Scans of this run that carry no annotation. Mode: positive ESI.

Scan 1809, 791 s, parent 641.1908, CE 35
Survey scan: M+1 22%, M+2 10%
383.1089 (I=100)
384.1680 (I=14)
423.1212 (I=2)
494.1886 (I=5)
512.1013 (I=94)
513.2733 (I=15)
623.2173 (I=14)
624.2010 (I=4)

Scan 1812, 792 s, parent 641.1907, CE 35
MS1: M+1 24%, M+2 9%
383.1478 (I=100)
384.2626 (I=13)
423.1976 (I=3)
494.1890 (I=4)
512.1718 (I=88)
513.1344 (I=15)
552.1755 (I=2)
623.2543 (I=16)
624.2875 (I=5)

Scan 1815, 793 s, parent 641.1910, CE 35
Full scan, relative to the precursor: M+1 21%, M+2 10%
225.1482 (I=2)
383.1296 (I=100)
384.1768 (I=15)
423.1547 (I=3)
494.2133 (I=5)
512.1616 (I=95)
513.2679 (I=15)
552.2084 (I=3)
623.2059 (I=16)
624.1611 (I=5)

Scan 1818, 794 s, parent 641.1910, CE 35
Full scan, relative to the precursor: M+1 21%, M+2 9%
383.1472 (I=100)
384.1356 (I=16)
423.1048 (I=3)
494.3144 (I=4)
512.1296 (I=97)
513.0989 (I=15)
623.2898 (I=17)
624.3135 (I=4)

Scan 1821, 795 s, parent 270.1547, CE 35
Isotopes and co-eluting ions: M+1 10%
137.0417 (I=7)
233.8259 (I=3)
252.8813 (I=100)

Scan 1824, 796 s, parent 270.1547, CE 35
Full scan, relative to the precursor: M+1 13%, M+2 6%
137.0746 (I=7)
252.9397 (I=100)

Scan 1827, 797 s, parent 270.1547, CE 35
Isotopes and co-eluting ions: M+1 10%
136.9686 (I=8)
251.7528 (I=3)
252.9137 (I=100)

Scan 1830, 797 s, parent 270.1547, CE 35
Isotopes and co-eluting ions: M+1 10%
137.0913 (I=7)
252.9567 (I=100)

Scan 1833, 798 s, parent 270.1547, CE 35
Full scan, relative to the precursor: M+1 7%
137.0399 (I=8)
251.8284 (I=3)
252.9346 (I=100)

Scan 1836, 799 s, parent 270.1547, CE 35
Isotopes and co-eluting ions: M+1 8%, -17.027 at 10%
137.0371 (I=8)
252.8741 (I=100)

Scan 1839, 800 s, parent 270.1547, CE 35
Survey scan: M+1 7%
137.1018 (I=7)
233.7867 (I=2)
252.9306 (I=100)

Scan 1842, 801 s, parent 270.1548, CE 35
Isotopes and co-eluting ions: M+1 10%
137.0880 (I=6)
234.0197 (I=2)
252.9478 (I=100)

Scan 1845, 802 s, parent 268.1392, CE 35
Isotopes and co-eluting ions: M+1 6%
88.9769 (I=23)
136.0207 (I=9)
137.1355 (I=4)
150.0722 (I=52)
151.1376 (I=5)
163.0402 (I=5)
197.0312 (I=10)
215.0889 (I=5)
232.8158 (I=99)
233.8858 (I=2)
250.1255 (I=65)
250.9096 (I=100)
252.0166 (I=2)

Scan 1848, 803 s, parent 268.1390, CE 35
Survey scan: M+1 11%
89.0270 (I=19)
136.0355 (I=8)
150.1534 (I=38)
151.0538 (I=4)
162.8835 (I=3)
180.1783 (I=3)
196.9101 (I=10)
215.0459 (I=4)
232.8252 (I=79)
249.9972 (I=20)
250.8055 (I=100)

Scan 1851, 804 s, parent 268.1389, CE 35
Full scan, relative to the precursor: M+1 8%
89.0669 (I=29)
136.0672 (I=8)
150.0507 (I=47)
151.1241 (I=4)
162.8703 (I=4)
180.0759 (I=3)
197.0120 (I=13)
215.1708 (I=7)
232.9520 (I=84)
250.1184 (I=77)
250.8770 (I=100)
251.7216 (I=3)

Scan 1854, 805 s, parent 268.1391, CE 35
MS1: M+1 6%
89.0522 (I=24)
136.1074 (I=11)
150.1020 (I=35)
151.1451 (I=3)
162.9398 (I=5)
180.0313 (I=3)
197.0982 (I=11)
215.1077 (I=4)
232.8360 (I=100)
233.8517 (I=2)
252.0628 (I=3)

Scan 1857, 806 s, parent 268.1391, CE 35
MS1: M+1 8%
136.0490 (I=8)
150.0290 (I=25)
162.8634 (I=4)
180.0801 (I=2)
197.0706 (I=10)
215.1004 (I=5)
232.8221 (I=100)

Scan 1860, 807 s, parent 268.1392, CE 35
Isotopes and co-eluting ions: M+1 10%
89.0705 (I=22)
136.1330 (I=9)
150.1778 (I=11)
162.9606 (I=5)
180.0853 (I=3)
197.0310 (I=13)
214.9780 (I=6)
232.8135 (I=100)
233.8880 (I=2)
250.1285 (I=63)
250.8867 (I=91)

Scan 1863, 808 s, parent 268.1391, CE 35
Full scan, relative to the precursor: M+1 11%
89.0011 (I=25)
136.0545 (I=10)
137.0950 (I=2)
150.1311 (I=8)
162.8941 (I=4)
180.0627 (I=3)
197.0694 (I=12)
215.1396 (I=6)
232.8667 (I=100)
233.8834 (I=2)
250.2095 (I=48)
250.8721 (I=97)

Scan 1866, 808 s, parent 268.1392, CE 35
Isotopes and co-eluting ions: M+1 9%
89.0833 (I=27)
127.0939 (I=2)
136.1407 (I=8)
150.1039 (I=7)
163.0148 (I=3)
180.1258 (I=3)
196.9681 (I=12)
215.0672 (I=7)
232.8534 (I=100)
233.8170 (I=2)
250.9300 (I=83)
251.8505 (I=3)

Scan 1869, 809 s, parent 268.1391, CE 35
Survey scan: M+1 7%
89.0628 (I=31)
136.1142 (I=10)
150.0586 (I=6)
162.9384 (I=4)
179.9988 (I=2)
196.9229 (I=14)
215.0550 (I=6)
233.0062 (I=100)

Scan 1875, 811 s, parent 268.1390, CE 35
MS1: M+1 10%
89.0587 (I=24)
136.1125 (I=9)
162.9601 (I=4)
180.1047 (I=3)
196.9404 (I=10)
215.1477 (I=5)
232.8359 (I=97)
241.1618 (I=2)
250.0254 (I=50)
250.8279 (I=100)

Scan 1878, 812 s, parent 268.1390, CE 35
89.0271 (I=26)
135.9715 (I=7)
162.9993 (I=4)
180.1490 (I=4)
197.0922 (I=14)
215.1858 (I=4)
232.9619 (I=81)
250.1139 (I=47)
250.8457 (I=100)

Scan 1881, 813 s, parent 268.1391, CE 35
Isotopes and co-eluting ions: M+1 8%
89.1106 (I=23)
136.1497 (I=9)
162.8800 (I=4)
180.0660 (I=2)
196.9134 (I=9)
214.9451 (I=4)
232.2919 (I=14)
232.9258 (I=86)
233.9442 (I=3)
235.9419 (I=4)
250.0276 (I=56)
250.8382 (I=100)

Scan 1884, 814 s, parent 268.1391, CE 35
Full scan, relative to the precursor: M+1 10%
89.0128 (I=24)
135.9713 (I=8)
163.0480 (I=3)
180.1562 (I=3)
196.9545 (I=15)
215.0164 (I=5)
232.8122 (I=100)
250.0141 (I=57)
250.8166 (I=100)

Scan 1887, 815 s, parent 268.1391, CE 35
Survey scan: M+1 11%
88.9739 (I=28)
136.0868 (I=11)
163.0821 (I=3)
180.1338 (I=4)
196.9086 (I=14)
214.9778 (I=6)
232.2518 (I=10)
232.9118 (I=100)
233.8674 (I=3)
235.9719 (I=4)
250.2825 (I=77)
250.9482 (I=89)

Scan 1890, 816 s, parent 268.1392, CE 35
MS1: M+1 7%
89.0533 (I=27)
136.0435 (I=12)
162.9284 (I=3)
180.1712 (I=3)
197.0417 (I=11)
215.0674 (I=4)
232.8697 (I=100)
236.0013 (I=4)
249.2193 (I=5)
250.2278 (I=76)
250.9339 (I=78)

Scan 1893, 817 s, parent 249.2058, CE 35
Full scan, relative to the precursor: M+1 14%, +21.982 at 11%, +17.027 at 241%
101.0414 (I=6)
114.9661 (I=34)
117.1121 (I=10)
172.9961 (I=100)
174.0180 (I=5)
175.0450 (I=6)
231.0156 (I=6)

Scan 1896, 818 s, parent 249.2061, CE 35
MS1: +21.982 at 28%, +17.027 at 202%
100.9859 (I=6)
114.9674 (I=30)
116.9880 (I=13)
173.0513 (I=100)
174.2245 (I=6)
175.1053 (I=5)
230.9053 (I=7)

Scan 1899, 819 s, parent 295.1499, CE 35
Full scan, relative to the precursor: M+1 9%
163.0546 (I=3)
173.1557 (I=2)
180.0624 (I=13)
249.1097 (I=100)
250.1127 (I=15)
251.0147 (I=2)
278.1258 (I=63)
279.1830 (I=6)

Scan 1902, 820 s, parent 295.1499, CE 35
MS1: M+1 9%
162.9338 (I=5)
173.0966 (I=2)
180.0833 (I=10)
249.0507 (I=100)
250.0741 (I=14)
251.0600 (I=3)
278.1962 (I=66)
279.2441 (I=6)

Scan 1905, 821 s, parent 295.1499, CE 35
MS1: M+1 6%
163.0288 (I=4)
180.0780 (I=12)
249.0292 (I=100)
250.0372 (I=15)
250.9767 (I=2)
278.0554 (I=69)
279.0862 (I=4)

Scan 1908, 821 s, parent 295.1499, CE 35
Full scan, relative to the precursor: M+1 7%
163.0636 (I=5)
172.9626 (I=3)
180.1378 (I=11)
249.0710 (I=100)
250.0957 (I=16)
251.0591 (I=2)
278.1415 (I=63)
279.1119 (I=5)

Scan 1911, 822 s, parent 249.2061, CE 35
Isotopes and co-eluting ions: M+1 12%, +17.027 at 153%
101.0855 (I=6)
115.0580 (I=32)
117.1560 (I=10)
172.9912 (I=100)
174.1046 (I=4)
175.0670 (I=7)
230.8465 (I=7)

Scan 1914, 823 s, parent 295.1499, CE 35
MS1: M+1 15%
162.9801 (I=5)
173.0924 (I=3)
180.1430 (I=6)
249.0300 (I=100)
250.0649 (I=15)
278.1407 (I=62)
279.2091 (I=7)

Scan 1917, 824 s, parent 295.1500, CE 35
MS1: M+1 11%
162.9981 (I=5)
173.0377 (I=3)
179.9379 (I=6)
249.0830 (I=100)
250.1352 (I=14)
251.0727 (I=2)
278.1241 (I=71)
279.1516 (I=6)

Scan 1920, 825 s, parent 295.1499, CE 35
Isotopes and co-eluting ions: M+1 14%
144.9435 (I=2)
162.9915 (I=5)
173.0746 (I=2)
180.1868 (I=5)
249.0768 (I=100)
250.0951 (I=14)
250.9857 (I=2)
278.1483 (I=78)
279.1884 (I=7)

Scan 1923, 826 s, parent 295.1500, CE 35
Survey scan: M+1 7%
144.9848 (I=3)
162.9126 (I=7)
173.1377 (I=2)
180.0852 (I=7)
249.0501 (I=73)
250.0747 (I=11)
278.0936 (I=100)
279.1836 (I=6)

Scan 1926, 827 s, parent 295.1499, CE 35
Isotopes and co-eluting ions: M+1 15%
145.0504 (I=3)
163.0757 (I=6)
173.0534 (I=3)
180.0460 (I=6)
249.0611 (I=92)
250.0705 (I=14)
251.0347 (I=3)
278.1277 (I=100)
279.1935 (I=9)

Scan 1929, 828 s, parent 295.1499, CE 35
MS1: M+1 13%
144.9492 (I=3)
163.0009 (I=8)
180.1026 (I=6)
249.0809 (I=53)
250.1796 (I=8)
278.1278 (I=100)
279.2735 (I=8)

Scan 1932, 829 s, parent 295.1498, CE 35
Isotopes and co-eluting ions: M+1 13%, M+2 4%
144.9819 (I=4)
162.8673 (I=6)
179.9671 (I=6)
249.0678 (I=49)
250.1661 (I=9)
278.0596 (I=100)
279.2025 (I=8)

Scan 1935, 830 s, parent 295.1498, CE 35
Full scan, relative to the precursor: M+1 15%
144.9959 (I=3)
163.0006 (I=10)
180.0765 (I=8)
232.9133 (I=3)
249.0428 (I=61)
250.1555 (I=10)
250.9164 (I=3)
278.0951 (I=100)
279.2025 (I=7)

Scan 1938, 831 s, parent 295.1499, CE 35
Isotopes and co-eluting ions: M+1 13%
144.9058 (I=3)
162.8455 (I=7)
180.0344 (I=7)
232.9342 (I=2)
249.0347 (I=55)
250.1244 (I=8)
278.1110 (I=100)
279.1924 (I=9)

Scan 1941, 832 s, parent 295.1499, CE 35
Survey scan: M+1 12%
144.8630 (I=3)
162.9406 (I=7)
180.0511 (I=7)
249.0401 (I=57)
250.0952 (I=10)
278.1019 (I=100)
279.1938 (I=9)

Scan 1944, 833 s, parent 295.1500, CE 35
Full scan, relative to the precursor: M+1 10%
144.9752 (I=2)
162.8930 (I=7)
173.1059 (I=2)
180.0278 (I=5)
232.8569 (I=3)
249.0667 (I=73)
250.0708 (I=11)
250.9382 (I=2)
278.0995 (I=100)
279.0937 (I=9)

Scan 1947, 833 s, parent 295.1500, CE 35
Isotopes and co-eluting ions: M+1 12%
145.1213 (I=3)
162.9377 (I=7)
173.0299 (I=2)
180.1432 (I=5)
249.0137 (I=100)
250.0875 (I=13)
278.0843 (I=99)
279.1444 (I=7)

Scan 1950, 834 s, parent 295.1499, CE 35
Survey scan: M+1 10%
144.9896 (I=2)
162.9858 (I=6)
173.0687 (I=3)
180.1245 (I=4)
249.0612 (I=100)
250.0995 (I=16)
278.0754 (I=76)
279.1803 (I=6)

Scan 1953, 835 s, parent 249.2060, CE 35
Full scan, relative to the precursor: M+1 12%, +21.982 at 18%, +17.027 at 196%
101.0802 (I=6)
114.8918 (I=33)
117.0932 (I=11)
172.9866 (I=100)
174.0091 (I=6)
175.0843 (I=8)
230.9083 (I=6)
232.1116 (I=2)

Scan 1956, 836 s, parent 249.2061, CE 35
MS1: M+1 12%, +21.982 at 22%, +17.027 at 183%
101.0152 (I=5)
114.9520 (I=32)
116.1181 (I=2)
117.0242 (I=11)
173.0498 (I=100)
174.1182 (I=6)
174.9820 (I=6)
231.0390 (I=7)

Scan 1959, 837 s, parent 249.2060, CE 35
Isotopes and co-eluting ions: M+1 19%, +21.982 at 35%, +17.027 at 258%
114.9421 (I=32)
117.0626 (I=15)
173.0120 (I=100)
174.0561 (I=6)
175.0976 (I=5)
231.1944 (I=4)
232.2156 (I=3)

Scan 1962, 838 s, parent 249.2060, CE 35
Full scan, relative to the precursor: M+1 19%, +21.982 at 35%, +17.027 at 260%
101.0400 (I=5)
115.0170 (I=31)
116.9887 (I=13)
173.0128 (I=100)
173.9560 (I=5)
174.9508 (I=6)
231.0730 (I=5)
232.0729 (I=2)

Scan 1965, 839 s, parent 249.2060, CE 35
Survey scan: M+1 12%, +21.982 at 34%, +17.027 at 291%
101.0231 (I=5)
114.9515 (I=37)
116.9964 (I=15)
173.0183 (I=100)
174.0485 (I=4)
175.0263 (I=9)
230.9568 (I=5)
232.0604 (I=3)

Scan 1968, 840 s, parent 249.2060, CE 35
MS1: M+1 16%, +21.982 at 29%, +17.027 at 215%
114.9822 (I=34)
117.0527 (I=11)
173.0125 (I=100)
174.0160 (I=6)
175.0336 (I=6)
230.9286 (I=6)
232.0570 (I=3)

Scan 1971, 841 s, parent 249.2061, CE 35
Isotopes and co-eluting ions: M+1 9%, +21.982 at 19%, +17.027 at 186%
100.9370 (I=7)
114.9697 (I=32)
117.0983 (I=14)
173.0531 (I=100)
174.1289 (I=6)
175.1419 (I=6)
231.0094 (I=6)
232.0763 (I=2)

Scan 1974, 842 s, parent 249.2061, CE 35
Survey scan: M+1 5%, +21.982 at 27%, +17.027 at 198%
100.9872 (I=5)
114.9855 (I=34)
117.0588 (I=13)
173.0262 (I=100)
174.1169 (I=5)
175.0548 (I=7)
230.8337 (I=6)
232.0783 (I=4)

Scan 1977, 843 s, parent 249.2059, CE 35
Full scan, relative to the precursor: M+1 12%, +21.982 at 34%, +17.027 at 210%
101.0604 (I=5)
114.9182 (I=30)
117.1205 (I=10)
173.0093 (I=100)
174.0337 (I=5)
174.9405 (I=7)
231.1327 (I=5)
232.0162 (I=3)

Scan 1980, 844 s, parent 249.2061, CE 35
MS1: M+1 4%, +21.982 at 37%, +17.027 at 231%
100.9694 (I=5)
115.0364 (I=35)
117.0787 (I=13)
172.9951 (I=100)
174.0437 (I=5)
174.9861 (I=6)
230.9852 (I=7)
232.1657 (I=4)

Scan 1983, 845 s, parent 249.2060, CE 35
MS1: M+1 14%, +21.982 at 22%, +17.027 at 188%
101.0693 (I=5)
115.0306 (I=34)
117.0710 (I=10)
173.0006 (I=100)
174.0946 (I=5)
174.9997 (I=6)
230.9635 (I=5)
232.1222 (I=3)

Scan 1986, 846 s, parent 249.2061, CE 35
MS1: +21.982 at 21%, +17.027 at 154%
100.9897 (I=7)
115.0056 (I=31)
117.0860 (I=13)
133.1396 (I=2)
173.0603 (I=100)
174.1564 (I=4)
175.0393 (I=5)
231.0178 (I=4)
232.0953 (I=4)

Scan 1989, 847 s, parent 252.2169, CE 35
175.0619 (I=2)
207.1181 (I=100)
208.1294 (I=9)
234.1232 (I=3)
235.0839 (I=2)

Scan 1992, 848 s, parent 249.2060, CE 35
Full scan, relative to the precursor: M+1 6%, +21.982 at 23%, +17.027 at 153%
100.9930 (I=6)
115.0469 (I=32)
117.0720 (I=11)
173.0680 (I=100)
174.1524 (I=6)
175.0596 (I=6)
231.0219 (I=3)
232.0038 (I=3)

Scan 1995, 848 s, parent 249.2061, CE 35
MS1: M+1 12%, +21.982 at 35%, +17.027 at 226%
101.0052 (I=6)
115.0598 (I=33)
117.1025 (I=12)
173.0153 (I=100)
175.0947 (I=6)
230.2117 (I=2)
231.1407 (I=5)

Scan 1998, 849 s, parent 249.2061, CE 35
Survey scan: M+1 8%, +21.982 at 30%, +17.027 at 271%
100.9967 (I=5)
114.9175 (I=34)
117.0496 (I=12)
173.0316 (I=100)
174.0677 (I=7)
174.9895 (I=6)
230.2545 (I=3)
231.1728 (I=5)

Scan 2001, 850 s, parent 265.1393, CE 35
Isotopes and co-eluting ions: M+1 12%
84.9709 (I=2)
126.8666 (I=3)
145.0836 (I=14)
162.8628 (I=47)
179.9761 (I=99)
181.0047 (I=4)
219.0502 (I=19)
220.1216 (I=3)
220.9959 (I=4)
248.0307 (I=100)
249.0975 (I=9)

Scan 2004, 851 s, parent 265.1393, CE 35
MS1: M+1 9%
85.0737 (I=2)
145.0055 (I=13)
162.9107 (I=45)
179.9665 (I=95)
181.0458 (I=3)
219.1035 (I=12)
220.1566 (I=2)
220.9508 (I=4)
248.0705 (I=100)
249.1441 (I=10)

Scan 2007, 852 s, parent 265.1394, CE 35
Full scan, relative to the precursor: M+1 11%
144.9645 (I=15)
162.8641 (I=37)
180.0022 (I=89)
181.1404 (I=3)
219.1014 (I=6)
220.2429 (I=3)
220.9340 (I=5)
248.0242 (I=100)
249.1875 (I=4)

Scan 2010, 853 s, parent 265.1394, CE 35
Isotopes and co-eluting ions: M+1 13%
145.0194 (I=17)
163.0227 (I=38)
180.0928 (I=95)
181.0939 (I=3)
219.1690 (I=4)
248.0626 (I=100)
249.1722 (I=6)

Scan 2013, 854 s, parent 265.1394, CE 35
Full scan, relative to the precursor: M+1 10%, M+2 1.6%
85.1100 (I=3)
145.1235 (I=15)
162.9779 (I=42)
180.1225 (I=97)
181.1053 (I=3)
219.2454 (I=3)
220.8312 (I=7)
248.0700 (I=100)
249.0950 (I=6)

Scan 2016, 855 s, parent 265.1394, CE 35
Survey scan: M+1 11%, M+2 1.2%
145.0342 (I=17)
163.0137 (I=41)
163.9804 (I=3)
180.1186 (I=100)
181.0638 (I=3)
219.1038 (I=2)
220.7583 (I=8)
248.0720 (I=96)
249.1514 (I=7)

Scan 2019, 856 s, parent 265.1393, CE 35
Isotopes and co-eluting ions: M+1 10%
126.9246 (I=3)
145.0191 (I=17)
162.8527 (I=42)
180.0157 (I=96)
181.1385 (I=3)
248.0003 (I=100)
249.1391 (I=5)

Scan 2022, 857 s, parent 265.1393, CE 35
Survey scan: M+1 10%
85.0576 (I=3)
127.0562 (I=4)
145.0719 (I=17)
163.0454 (I=47)
180.1219 (I=93)
221.0435 (I=4)
248.0612 (I=100)
249.2056 (I=7)

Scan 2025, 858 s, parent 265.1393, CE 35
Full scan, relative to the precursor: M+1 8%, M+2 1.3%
145.0724 (I=15)
163.0533 (I=39)
179.9999 (I=92)
181.0895 (I=3)
220.8871 (I=4)
248.1017 (I=100)
249.2116 (I=9)

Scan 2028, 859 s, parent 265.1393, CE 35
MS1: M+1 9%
127.0233 (I=2)
144.9286 (I=15)
162.9394 (I=40)
164.0041 (I=3)
180.0157 (I=93)
181.0440 (I=3)
220.8951 (I=5)
248.0613 (I=100)
249.1695 (I=7)

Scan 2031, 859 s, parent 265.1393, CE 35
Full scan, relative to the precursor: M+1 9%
145.0404 (I=18)
162.9179 (I=47)
179.9778 (I=98)
181.1728 (I=3)
220.7552 (I=7)
248.0918 (I=100)
249.1820 (I=8)

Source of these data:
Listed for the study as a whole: Lotus japonicus, blank sample
Acquired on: LTQ-FT (Thermo Fisher Scientific)
This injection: tissue: flower; organism: Lotus japonicus; ecotype: MG-20
Dataset: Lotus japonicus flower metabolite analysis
